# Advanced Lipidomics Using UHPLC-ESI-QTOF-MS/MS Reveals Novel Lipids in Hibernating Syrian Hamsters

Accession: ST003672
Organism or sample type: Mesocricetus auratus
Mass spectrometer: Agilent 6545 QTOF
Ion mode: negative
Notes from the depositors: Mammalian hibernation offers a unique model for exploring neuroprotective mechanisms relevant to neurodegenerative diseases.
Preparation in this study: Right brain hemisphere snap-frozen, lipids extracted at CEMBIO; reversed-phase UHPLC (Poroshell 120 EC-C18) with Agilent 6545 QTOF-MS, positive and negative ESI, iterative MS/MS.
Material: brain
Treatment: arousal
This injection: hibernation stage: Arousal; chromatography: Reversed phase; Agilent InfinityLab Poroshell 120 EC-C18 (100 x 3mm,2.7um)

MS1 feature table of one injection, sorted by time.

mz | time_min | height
744.660 | 12.79 | 1.2e3
694.670 | 12.80 | 4.0e3
1010.815 | 12.80 | 2.0e3
736.681 | 12.80 | 3.0e3
470.277 | 12.82 | 2.8e3
185.154 | 12.82 | 1.3e3
1044.833 | 12.83 | 1.4e3
806.987 | 12.83 | 1.1e3
753.566 | 12.84 | 1.9e3
457.275 | 12.84 | 1.6e3
733.634 | 12.85 | 1.8e3
101.001 | 12.85 | 9.7e2
1060.875 | 12.86 | 1.9e3
707.618 | 12.86 | 1.5e3
605.022 | 12.87 | 1.1e3
507.513 | 12.88 | 8.1e3
265.146 | 12.88 | 3.3e3
779.591 | 12.90 | 6.2e3
1034.859 | 12.90 | 2.1e3
751.567 | 12.90 | 2.8e3
751.644 | 12.90 | 2.1e3
725.630 | 12.90 | 1.0e3
1048.866 | 12.91 | 1.8e3
808.739 | 12.92 | 1.5e3
835.701 | 12.92 | 1.2e3
741.672 | 12.93 | 1.4e3
1020.835 | 12.94 | 3.1e3
471.280 | 12.94 | 1.1e3
738.696 | 12.95 | 7.6e3
758.677 | 12.95 | 1.7e3
722.700 | 12.95 | 9.8e2
782.723 | 12.95 | 7.9e3
994.819 | 12.95 | 4.2e3
785.698 | 12.95 | 2.5e3
836.700 | 12.95 | 1.5e3
708.686 | 12.95 | 1.1e3
101.001 | 12.95 | 1.1e3
1046.850 | 12.95 | 1.1e3
1456.025 | 12.98 | 3.8e3
1478.007 | 12.99 | 2.3e3
131.034 | 13.00 | 1.1e3
876.813 | 13.00 | 1.1e3
747.650 | 13.00 | 2.5e3
861.773 | 13.01 | 1.2e3
721.634 | 13.02 | 4.4e3
860.770 | 13.02 | 1.4e3
886.785 | 13.02 | 1.1e3
443.257 | 13.05 | 1.2e3
305.056 | 13.05 | 1.0e3
809.580 | 13.05 | 1.1e3
752.570 | 13.06 | 1.6e3
337.234 | 13.07 | 3.6e3
765.660 | 13.09 | 3.1e3
341.198 | 13.09 | 1.0e3
739.646 | 13.10 | 1.9e3
521.529 | 13.10 | 4.0e3
996.010 | 13.12 | 6.9e3
799.714 | 13.12 | 1.2e3
752.712 | 13.13 | 3.9e3
796.738 | 13.13 | 3.7e3
772.693 | 13.13 | 9.9e2
1062.017 | 13.14 | 1.5e3
1024.040 | 13.15 | 2.5e3
764.712 | 13.15 | 1.9e3
1125.886 | 13.15 | 1.1e3
1088.906 | 13.16 | 3.9e3
1036.874 | 13.17 | 1.5e3
1062.890 | 13.20 | 3.9e3
447.269 | 13.23 | 1.9e3
877.797 | 13.23 | 1.8e3
1022.852 | 13.25 | 1.4e3
861.675 | 13.25 | 2.4e3
878.807 | 13.25 | 1.2e3
719.589 | 13.26 | 2.0e3
1079.977 | 13.26 | 9.6e2
769.703 | 13.30 | 1.2e3
766.728 | 13.30 | 5.7e3
810.754 | 13.31 | 5.4e3
862.786 | 13.32 | 3.6e3
785.666 | 13.32 | 1.3e3
1106.918 | 13.32 | 1.1e3
535.545 | 13.33 | 3.6e3
813.729 | 13.33 | 1.5e3
786.708 | 13.33 | 1.1e3
778.727 | 13.33 | 9.8e2
888.801 | 13.35 | 2.7e3
1038.891 | 13.35 | 1.1e3
1064.907 | 13.35 | 2.4e3
904.844 | 13.36 | 2.0e3
353.202 | 13.38 | 1.1e3
519.347 | 13.39 | 1.1e3
419.238 | 13.41 | 1.7e3
529.273 | 13.41 | 1.3e3
441.032 | 13.42 | 4.3e3
892.832 | 13.47 | 1.1e3
780.744 | 13.51 | 3.0e3
523.032 | 13.52 | 2.3e3
824.771 | 13.52 | 1.9e3
1023.976 | 13.52 | 1.4e3
792.744 | 13.54 | 1.3e3
